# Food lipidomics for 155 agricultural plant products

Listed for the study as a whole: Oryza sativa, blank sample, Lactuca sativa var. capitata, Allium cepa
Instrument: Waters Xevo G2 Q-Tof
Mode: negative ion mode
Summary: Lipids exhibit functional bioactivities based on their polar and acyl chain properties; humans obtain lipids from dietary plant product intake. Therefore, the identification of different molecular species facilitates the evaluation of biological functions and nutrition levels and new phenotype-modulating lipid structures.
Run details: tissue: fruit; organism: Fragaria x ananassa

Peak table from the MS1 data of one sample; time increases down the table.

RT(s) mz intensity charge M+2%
289 742.542 1.8e2 - -
289 320.717 2.7e2 - -
289 121.040 2.2e2 - -
289 148.052 1.6e2 - -
289 840.591 4.6e2 - -
289 672.464 4.1e2 - -
289 489.396 2.7e2 - -
289 107.024 2.6e2 - -
289 691.438 2.5e2 - -
289 159.974 2.0e2 - -
289 137.008 1.8e2 - -
289 866.534 1.4e2 - -
290 694.454 2.2e2 - -
290 818.599 2.0e2 - -
290 698.495 1.8e2 - -
290 874.588 1.3e2 - -
290 670.445 2.6e2 - -
290 142.884 3.9e2 - -
290 187.939 1.8e2 - -
291 819.573 2.5e2 - -
291 673.483 2.4e2 - -
291 928.626 1.8e2 - -
291 914.476 1.2e2 - -
291 652.482 1.2e2 - -
291 195.810 4.1e2 - -
291 840.578 3.9e2 - -
291 670.454 2.8e2 - -
291 816.570 2.4e2 - -
291 825.553 1.8e2 - -
291 134.037 1.2e2 - -
292 144.878 2.4e2 - -
292 197.810 2.4e2 - -
292 159.979 2.3e2 - -
292 844.592 1.9e2 1 -
292 898.573 1.1e2 - -
292 856.606 4.1e2 - -
292 697.471 4.0e2 - -
292 800.547 3.2e2 - -
293 191.023 2.8e2 - -
293 792.540 1.1e2 - -
